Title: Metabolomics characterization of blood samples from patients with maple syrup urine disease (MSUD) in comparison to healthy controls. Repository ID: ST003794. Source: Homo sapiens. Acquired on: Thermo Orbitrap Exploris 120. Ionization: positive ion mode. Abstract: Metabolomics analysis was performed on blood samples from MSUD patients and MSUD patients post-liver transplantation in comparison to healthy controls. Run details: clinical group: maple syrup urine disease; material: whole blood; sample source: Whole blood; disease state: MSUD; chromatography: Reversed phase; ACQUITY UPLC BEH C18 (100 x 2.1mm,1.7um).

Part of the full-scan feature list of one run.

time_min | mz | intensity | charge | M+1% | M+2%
0.44 | 252.882 | 1.1e6 | - | - | -
0.44 | 324.862 | 5.8e5 | - | - | -
0.44 | 654.785 | 4.8e5 | - | - | -
0.44 | 220.931 | 4.7e5 | - | - | -
0.44 | 586.797 | 4.6e5 | - | - | -
0.44 | 356.906 | 4.1e5 | - | - | -
0.44 | 670.759 | 3.6e5 | - | - | -
0.44 | 602.773 | 3.4e5 | - | - | -
0.44 | 424.893 | 3.0e5 | - | - | -
0.44 | 686.733 | 2.9e5 | - | - | -
0.44 | 722.772 | 2.7e5 | - | - | -
0.44 | 806.734 | 2.5e5 | - | - | -
0.44 | 550.763 | 2.3e5 | - | - | -
0.44 | 588.794 | 2.3e5 | - | - | -
0.44 | 638.810 | 2.2e5 | - | - | -
0.44 | 272.944 | 2.0e5 | - | - | -
0.44 | 554.848 | 1.9e5 | - | - | -
0.44 | 470.886 | 1.8e5 | - | - | -
0.44 | 740.744 | 1.7e5 | - | - | -
0.44 | 604.770 | 1.6e5 | - | - | -
0.45 | 372.879 | 1.4e6 | 1 | 14 | 26
0.45 | 440.867 | 9.9e5 | 1 | 21 | 28
0.45 | 608.791 | 8.7e5 | 1 | 20 | 45
0.45 | 572.753 | 8.6e5 | - | - | -
0.45 | 420.805 | 6.9e5 | - | - | -
0.45 | 592.816 | 4.5e5 | - | - | -
0.45 | 760.740 | 4.0e5 | 1 | 30 | 65
0.45 | 574.751 | 3.8e5 | - | - | -
0.45 | 642.737 | 3.6e5 | - | - | -
0.45 | 738.746 | 3.5e5 | - | - | -
0.45 | 778.711 | 3.4e5 | - | - | -
0.45 | 726.699 | 3.3e5 | - | - | -
0.45 | 822.707 | 2.5e5 | - | - | -
0.45 | 476.811 | 2.2e5 | - | - | -
0.45 | 422.803 | 2.1e5 | - | - | -
0.45 | 790.759 | 1.3e5 | - | - | -
0.45 | 392.849 | 1.3e5 | - | - | -
0.45 | 756.721 | 1.2e5 | - | - | -
0.45 | 556.778 | 1.4e6 | 1 | 15 | 42
0.45 | 624.765 | 1.2e6 | 1 | 18 | 51
0.45 | 708.727 | 9.4e5 | 1 | 24 | 51
0.45 | 524.829 | 9.1e5 | - | - | -
0.45 | 640.740 | 8.9e5 | - | - | -
0.45 | 692.752 | 8.9e5 | 1 | 21 | 55
0.45 | 298.187 | 7.3e5 | 1 | 20 | -
0.45 | 776.714 | 6.5e5 | - | - | -
0.45 | 676.778 | 5.7e5 | 1 | 27 | 39
0.45 | 724.702 | 5.6e5 | - | - | -
0.45 | 792.689 | 4.4e5 | 1 | 55 | 57
0.45 | 504.767 | 4.0e5 | - | - | -
0.45 | 381.167 | 3.7e5 | - | - | -
0.45 | 656.715 | 3.6e5 | - | - | -
0.45 | 844.701 | 3.5e5 | - | - | -
0.45 | 860.676 | 3.4e5 | - | - | -
0.45 | 193.035 | 3.3e5 | - | - | -
0.45 | 425.215 | 3.2e5 | - | - | -
0.45 | 770.691 | 2.9e5 | - | - | -
0.45 | 754.719 | 2.9e5 | - | - | -
0.45 | 862.674 | 2.8e5 | - | - | -
0.45 | 508.855 | 2.7e5 | - | - | -
0.45 | 719.723 | 2.6e5 | - | - | -
0.45 | 876.649 | 2.3e5 | - | - | -
0.45 | 744.766 | 2.2e5 | - | - | -
0.45 | 828.728 | 2.1e5 | - | - | -
0.45 | 846.700 | 2.1e5 | - | - | -
0.45 | 658.713 | 2.0e5 | - | - | -
0.45 | 336.143 | 1.9e5 | - | - | -
0.45 | 169.095 | 1.9e5 | - | - | -
0.45 | 878.648 | 1.9e5 | - | - | -
0.45 | 688.738 | 1.9e5 | - | - | -
0.45 | 810.661 | 1.7e5 | - | - | -
0.45 | 944.636 | 1.7e5 | - | - | -
0.45 | 492.785 | 1.7e5 | - | - | -
0.45 | 310.187 | 1.6e5 | - | - | -
0.45 | 774.702 | 1.4e5 | - | - | -
0.45 | 740.706 | 1.3e5 | - | - | -
0.45 | 796.698 | 1.2e5 | - | - | -
0.46 | 441.189 | 1.3e6 | 1 | 25 | -
0.46 | 730.720 | 1.2e6 | 1 | 21 | 47
0.46 | 630.785 | 8.6e5 | - | - | -
0.46 | 814.682 | 8.5e5 | 1 | 34 | 43
0.46 | 546.823 | 8.1e5 | - | - | -
0.46 | 830.656 | 7.2e5 | 1 | 35 | 70
0.46 | 762.668 | 7.1e5 | - | - | -
0.46 | 223.025 | 6.8e5 | - | - | -
0.46 | 798.708 | 6.6e5 | - | - | -
0.46 | 564.795 | 6.2e5 | - | - | -
0.46 | 462.862 | 5.9e5 | - | - | -
0.46 | 209.009 | 5.5e5 | - | - | -
0.46 | 530.753 | 5.0e5 | - | - | -
0.46 | 882.670 | 4.3e5 | - | - | -
0.46 | 782.733 | 4.1e5 | - | - | -
0.46 | 698.772 | 4.0e5 | - | - | -
0.46 | 898.643 | 3.6e5 | - | - | -
0.46 | 800.706 | 3.3e5 | - | - | -
0.46 | 614.811 | 3.2e5 | - | - | -
0.46 | 632.783 | 3.2e5 | - | - | -
0.46 | 716.744 | 3.1e5 | - | - | -
0.46 | 626.693 | 2.8e5 | - | - | -
0.46 | 866.695 | 2.6e5 | - | - | -
0.46 | 762.702 | 2.5e5 | - | - | -
0.46 | 900.642 | 2.4e5 | - | - | -
0.46 | 916.616 | 2.2e5 | - | - | -
0.46 | 374.973 | 2.1e5 | - | - | -
0.46 | 498.805 | 2.1e5 | - | - | -
0.46 | 811.671 | 1.9e5 | - | - | -
0.46 | 838.679 | 1.9e5 | - | - | -
0.46 | 804.684 | 1.9e5 | - | - | -
0.46 | 530.849 | 1.8e5 | - | - | -
0.46 | 588.728 | 1.6e5 | - | - | -
0.46 | 394.874 | 1.4e6 | - | - | -
0.46 | 610.719 | 1.4e6 | - | - | -
0.46 | 596.743 | 1.3e6 | - | - | -
0.46 | 106.951 | 1.3e6 | - | - | -
0.46 | 374.809 | 1.3e6 | - | - | -
0.46 | 746.694 | 1.2e6 | 1 | 38 | 51
0.46 | 460.768 | 1.2e6 | - | - | -
0.46 | 544.729 | 1.0e6 | - | - | -
0.46 | 294.844 | 1.0e6 | - | - | -
0.46 | 714.746 | 9.2e5 | - | - | -
0.46 | 174.938 | 9.1e5 | - | - | -
0.46 | 612.717 | 7.9e5 | - | - | -
0.46 | 648.756 | 7.0e5 | - | - | -
0.46 | 278.869 | 6.5e5 | - | - | -
0.46 | 694.681 | 6.3e5 | - | - | -
0.46 | 376.807 | 5.9e5 | - | - | -
0.46 | 764.667 | 5.4e5 | - | - | -
0.46 | 846.630 | 4.3e5 | - | - | -
0.46 | 226.951 | 4.2e5 | - | - | -
0.46 | 713.700 | 4.1e5 | - | - | -
0.46 | 310.913 | 4.1e5 | - | - | -
0.46 | 514.779 | 3.9e5 | - | - | -
0.46 | 446.792 | 3.7e5 | - | - | -
0.46 | 244.924 | 3.3e5 | - | - | -
0.46 | 430.818 | 3.1e5 | - | - | -
0.46 | 210.882 | 2.8e5 | - | - | -
0.46 | 696.681 | 2.8e5 | - | - | -
0.46 | 778.644 | 2.8e5 | - | - | -
0.46 | 378.900 | 2.7e5 | - | - | -
0.46 | 126.921 | 2.7e5 | - | - | -
0.46 | 396.872 | 2.0e5 | - | - | -
0.46 | 772.700 | 2.0e5 | - | - | -
0.46 | 213.207 | 2.0e5 | - | - | -
0.46 | 360.958 | 1.8e5 | - | - | -
0.46 | 276.996 | 1.6e5 | - | - | -
0.47 | 636.730 | 7.8e5 | - | - | -
0.47 | 654.702 | 7.7e5 | - | - | -
0.47 | 736.666 | 7.6e5 | - | - | -
0.47 | 90.977 | 7.4e5 | - | - | -
0.47 | 754.637 | 7.3e5 | - | - | -
0.47 | 720.691 | 7.0e5 | - | - | -
0.47 | 738.662 | 6.1e5 | - | - | -
0.47 | 804.652 | 5.4e5 | - | - | -
0.47 | 806.650 | 5.1e5 | - | - | -
0.47 | 722.688 | 4.6e5 | - | - | -
0.47 | 788.678 | 4.3e5 | - | - | -
0.47 | 704.716 | 4.2e5 | - | - | -
0.47 | 364.800 | 4.0e5 | - | - | -
0.47 | 328.885 | 3.2e5 | - | - | -
0.47 | 158.964 | 2.6e5 | - | - | -
0.47 | 872.639 | 2.3e5 | - | - | -
0.47 | 166.951 | 1.7e5 | - | - | -
0.47 | 400.819 | 1.4e6 | - | - | -
0.47 | 448.741 | 1.3e6 | - | - | -
0.47 | 584.716 | 1.2e6 | - | - | -
0.47 | 486.778 | 1.2e6 | - | - | -
0.47 | 568.742 | 1.1e6 | - | - | -
0.47 | 652.704 | 9.3e5 | - | - | -
0.47 | 586.714 | 9.2e5 | - | - | -
0.47 | 532.702 | 8.7e5 | - | - | -
0.47 | 570.740 | 8.5e5 | - | - | -
0.47 | 450.739 | 8.4e5 | - | - | -
0.47 | 668.678 | 8.2e5 | - | - | -
0.47 | 468.807 | 7.8e5 | - | - | -
0.47 | 534.700 | 7.2e5 | - | - | -
0.47 | 728.634 | 6.9e5 | - | - | -
0.47 | 552.768 | 6.7e5 | - | - | -
0.47 | 670.675 | 6.7e5 | - | - | -
0.47 | 402.817 | 6.4e5 | - | - | -
0.47 | 602.687 | 6.0e5 | - | - | -
0.47 | 436.763 | 5.8e5 | - | - | -
0.47 | 726.637 | 5.7e5 | - | - | -
0.47 | 600.690 | 5.6e5 | - | - | -
0.47 | 504.750 | 5.5e5 | - | - | -
0.47 | 554.766 | 4.0e5 | - | - | -
0.47 | 420.788 | 3.6e5 | - | - | -
0.47 | 470.804 | 3.4e5 | - | - | -
0.47 | 780.645 | 3.4e5 | - | - | -
0.47 | 296.813 | 1.8e5 | - | - | -
0.48 | 506.700 | 1.5e6 | - | - | -
0.48 | 348.806 | 1.2e6 | - | - | -
0.48 | 284.814 | 1.2e6 | - | - | -
0.48 | 474.752 | 1.0e6 | - | - | -
0.48 | 476.749 | 9.6e5 | - | - | -
0.48 | 574.687 | 9.0e5 | - | - | -
0.48 | 332.832 | 8.3e5 | - | - | -
0.48 | 576.685 | 8.3e5 | - | - | -
0.48 | 196.857 | 8.0e5 | - | - | -
0.48 | 364.780 | 7.2e5 | - | - | -
0.48 | 350.803 | 7.1e5 | - | - | -
0.48 | 718.605 | 6.9e5 | - | - | -
0.48 | 658.649 | 6.8e5 | - | - | -
0.48 | 642.675 | 6.5e5 | - | - | -
0.48 | 660.646 | 6.3e5 | - | - | -
0.48 | 644.672 | 6.3e5 | - | - | -
0.48 | 558.714 | 6.2e5 | - | - | -
0.48 | 522.674 | 6.2e5 | - | - | -
0.48 | 590.661 | 5.8e5 | - | - | -
0.48 | 592.659 | 5.5e5 | - | - | -
0.48 | 560.711 | 5.5e5 | - | - | -
0.48 | 524.671 | 5.3e5 | - | - | -
0.48 | 702.630 | 4.5e5 | - | - | -
0.48 | 334.829 | 4.5e5 | - | - | -
0.48 | 214.850 | 4.1e5 | - | - | -
0.48 | 626.701 | 4.1e5 | - | - | -
0.48 | 676.621 | 4.1e5 | - | - | -
0.48 | 366.777 | 3.9e5 | - | - | -
0.48 | 384.845 | 3.8e5 | - | - | -
0.48 | 234.894 | 3.2e5 | - | - | -
0.48 | 652.615 | 3.1e5 | - | - | -
0.48 | 316.858 | 2.8e5 | - | - | -
0.48 | 618.670 | 2.8e5 | - | - | -
0.48 | 646.670 | 2.6e5 | - | - | -
0.48 | 303.900 | 2.3e5 | - | - | -
0.48 | 84.911 | 1.8e5 | - | - | -
0.48 | 231.989 | 1.3e6 | - | - | -
0.48 | 408.762 | 1.3e6 | - | - | -
0.48 | 482.694 | 1.1e6 | - | - | -
0.48 | 498.668 | 1.0e6 | - | - | -
0.48 | 227.116 | 1.0e6 | - | - | -
0.48 | 480.697 | 9.0e5 | - | - | -
0.48 | 496.671 | 8.7e5 | - | - | -
0.48 | 338.777 | 7.5e5 | - | - | -
0.48 | 216.015 | 7.4e5 | - | - | -
0.48 | 484.692 | 7.3e5 | - | - | -
0.48 | 232.897 | 7.2e5 | - | - | -
0.48 | 566.656 | 6.9e5 | - | - | -
0.48 | 171.053 | 6.9e5 | - | - | -
0.48 | 650.617 | 6.5e5 | - | - | -
0.48 | 390.791 | 6.5e5 | - | - | -
0.48 | 340.774 | 6.5e5 | - | - | -
0.48 | 438.712 | 6.4e5 | - | - | -
0.48 | 151.951 | 6.4e5 | - | - | -
0.48 | 356.748 | 6.1e5 | - | - | -
0.48 | 440.710 | 6.1e5 | - | - | -
0.48 | 392.788 | 6.0e5 | - | - | -
0.48 | 464.723 | 5.9e5 | - | - | -
0.48 | 354.751 | 5.5e5 | - | - | -
0.48 | 550.682 | 4.9e5 | - | - | -
0.48 | 582.630 | 4.9e5 | - | - | -
0.48 | 634.644 | 4.8e5 | - | - | -
0.48 | 500.666 | 4.8e5 | - | - | -
0.48 | 322.803 | 4.7e5 | - | - | -
0.48 | 514.642 | 4.2e5 | - | - | -
0.48 | 564.659 | 4.1e5 | - | - | -
0.48 | 666.592 | 4.0e5 | - | - | -
0.48 | 548.685 | 3.9e5 | - | - | -
0.48 | 648.620 | 3.9e5 | - | - | -
0.48 | 708.576 | 3.9e5 | - | - | -
0.48 | 324.800 | 3.8e5 | - | - | -
0.48 | 460.776 | 3.7e5 | - | - | -
0.48 | 309.125 | 3.6e5 | - | - | -
0.48 | 468.718 | 3.3e5 | - | - | -
0.48 | 692.600 | 3.2e5 | - | - | -
0.48 | 544.738 | 3.2e5 | - | - | -
0.48 | 198.854 | 3.1e5 | - | - | -
0.48 | 285.895 | 3.1e5 | - | - | -
0.48 | 580.632 | 3.0e5 | - | - | -
0.48 | 512.645 | 2.9e5 | - | - | -
0.48 | 632.646 | 2.8e5 | - | - | -
0.48 | 354.772 | 2.7e5 | - | - | -
0.48 | 205.155 | 2.6e5 | - | - | -
0.48 | 245.234 | 2.4e5 | - | - | -
0.48 | 259.985 | 2.2e5 | - | - | -
0.48 | 227.223 | 1.9e5 | - | - | -
0.48 | 222.029 | 1.4e6 | - | - | -
0.48 | 414.707 | 1.1e6 | - | - | -
0.48 | 213.075 | 1.0e6 | - | - | -
0.48 | 212.080 | 9.7e5 | - | - | -
0.48 | 181.962 | 9.4e5 | - | - | -
0.48 | 398.733 | 8.9e5 | - | - | -
0.48 | 412.710 | 8.5e5 | - | - | -
0.48 | 396.736 | 7.4e5 | - | - | -
0.48 | 466.720 | 7.4e5 | - | - | -
0.48 | 488.640 | 6.4e5 | - | - | -
0.48 | 416.704 | 5.5e5 | - | - | -
0.48 | 556.627 | 5.0e5 | - | - | -
0.48 | 211.142 | 4.4e5 | - | - | -
0.48 | 490.637 | 4.4e5 | - | - | -
0.48 | 486.642 | 4.2e5 | - | - | -
0.48 | 400.730 | 4.2e5 | - | - | -
0.48 | 348.717 | 3.9e5 | - | - | -
0.48 | 540.653 | 3.4e5 | - | - | -
0.48 | 382.759 | 3.4e5 | - | - | -
0.48 | 430.681 | 3.2e5 | - | - | -
0.48 | 554.630 | 2.5e5 | - | - | -
0.48 | 504.613 | 2.2e5 | - | - | -
0.48 | 428.684 | 1.9e5 | - | - | -
0.48 | 287.926 | 1.6e5 | - | - | -
0.49 | 208.973 | 1.2e6 | - | - | -
0.49 | 280.092 | 1.1e6 | - | - | -
0.49 | 346.719 | 9.0e5 | - | - | -
0.49 | 330.745 | 8.9e5 | - | - | -
0.49 | 238.842 | 8.2e5 | - | - | -
0.49 | 404.678 | 7.3e5 | - | - | -
0.49 | 472.665 | 7.0e5 | - | - | -
0.49 | 328.748 | 6.6e5 | - | - | -
0.49 | 240.839 | 6.0e5 | - | - | -
0.49 | 344.722 | 5.9e5 | - | - | -
0.49 | 165.967 | 5.5e5 | - | - | -
0.49 | 332.743 | 4.9e5 | - | - | -
0.49 | 192.999 | 4.7e5 | - | - | -
0.49 | 462.637 | 4.6e5 | - | - | -
0.49 | 474.663 | 4.6e5 | - | - | -
0.49 | 314.771 | 4.5e5 | - | - | -
0.49 | 456.692 | 4.4e5 | - | - | -
0.49 | 406.675 | 4.4e5 | - | - | -
0.49 | 470.668 | 4.3e5 | - | - | -
0.49 | 270.810 | 4.0e5 | - | - | -
0.49 | 312.774 | 3.9e5 | - | - | -
0.49 | 402.681 | 3.8e5 | - | - | -
0.49 | 380.762 | 3.7e5 | - | - | -
0.49 | 165.988 | 3.4e5 | - | - | -
0.49 | 206.055 | 3.4e5 | - | - | -
0.49 | 255.894 | 1.8e5 | - | - | -
0.49 | 207.014 | 1.4e6 | - | - | -
0.49 | 388.704 | 6.2e5 | - | - | -
0.49 | 178.059 | 5.1e5 | - | - | -
0.49 | 180.904 | 4.1e5 | - | - | -
0.49 | 224.986 | 3.5e5 | - | - | -
0.49 | 203.932 | 3.1e5 | - | - | -
0.49 | 346.740 | 3.0e5 | - | - | -
0.49 | 241.008 | 2.8e5 | - | - | -
0.49 | 356.877 | 2.7e5 | - | - | -
0.49 | 168.444 | 2.2e5 | - | - | -
0.49 | 191.040 | 2.2e5 | - | - | -
0.49 | 239.920 | 1.9e5 | - | - | -
0.49 | 330.766 | 1.7e5 | - | - | -
0.49 | 317.851 | 1.6e5 | - | - | -
0.49 | 360.717 | 1.5e5 | - | - | -
0.49 | 198.876 | 1.4e5 | - | - | -
0.50 | 470.579 | 1.5e6 | - | - | -
0.50 | 246.784 | 1.4e6 | - | - | -
0.50 | 244.787 | 1.4e6 | - | - | -
0.50 | 454.605 | 1.3e6 | - | - | -
0.50 | 394.649 | 1.3e6 | - | - | -
0.50 | 468.582 | 1.3e6 | - | - | -
0.50 | 196.878 | 1.3e6 | - | - | -
0.50 | 169.058 | 1.3e6 | - | - | -
0.50 | 396.646 | 1.3e6 | - | - | -
0.50 | 334.693 | 1.2e6 | - | - | -
0.50 | 302.745 | 1.2e6 | - | - | -
0.50 | 188.825 | 1.2e6 | - | - | -
0.50 | 338.688 | 1.2e6 | - | - | -
0.50 | 174.124 | 1.2e6 | - | - | -
0.50 | 98.919 | 1.1e6 | - | - | -
0.50 | 306.740 | 9.8e5 | - | - | -
0.50 | 378.675 | 9.8e5 | - | - | -
0.50 | 171.017 | 9.3e5 | - | - | -
0.50 | 380.672 | 9.2e5 | - | - | -
0.50 | 163.978 | 8.8e5 | - | - | -
0.50 | 185.960 | 8.7e5 | - | - | -
0.50 | 436.634 | 8.6e5 | - | - | -
0.50 | 528.538 | 7.8e5 | - | - | -
0.50 | 472.576 | 7.7e5 | - | - | -
0.50 | 438.631 | 7.3e5 | - | - | -
0.50 | 392.652 | 6.7e5 | - | - | -
0.50 | 456.602 | 6.6e5 | - | - | -
0.50 | 526.541 | 6.4e5 | - | - | -
0.50 | 198.124 | 6.3e5 | - | - | -
0.50 | 195.977 | 6.1e5 | - | - | -
0.50 | 410.623 | 5.8e5 | - | - | -
0.50 | 450.611 | 5.7e5 | - | - | -
0.50 | 123.594 | 5.7e5 | - | - | -
0.50 | 248.781 | 5.7e5 | - | - | -
0.50 | 324.711 | 5.6e5 | - | - | -
0.50 | 376.678 | 5.3e5 | - | - | -
0.50 | 466.585 | 5.3e5 | - | - | -
0.50 | 288.769 | 4.9e5 | - | - | -
0.50 | 148.004 | 4.9e5 | - | - | -
0.50 | 544.512 | 4.8e5 | - | - | -
0.50 | 340.685 | 4.7e5 | - | - | -
0.50 | 398.644 | 4.6e5 | - | - | -
0.50 | 275.866 | 4.3e5 | - | - | -
0.50 | 259.892 | 4.3e5 | - | - | -
0.50 | 412.620 | 4.3e5 | - | - | -
0.50 | 230.943 | 4.2e5 | - | - | -
0.50 | 296.921 | 3.7e5 | - | - | -
0.50 | 167.022 | 3.6e5 | - | - | -
0.50 | 382.670 | 3.6e5 | - | - | -
0.50 | 333.825 | 3.5e5 | - | - | -
0.50 | 362.701 | 3.5e5 | - | - | -
0.50 | 286.784 | 3.2e5 | - | - | -
0.50 | 252.163 | 3.1e5 | - | - | -
0.50 | 308.737 | 3.0e5 | - | - | -
0.50 | 175.144 | 3.0e5 | - | - | -
0.50 | 335.822 | 3.0e5 | - | - | -
0.50 | 286.772 | 2.9e5 | - | - | -
0.50 | 344.743 | 2.8e5 | - | - | -
0.50 | 349.799 | 2.8e5 | - | - | -
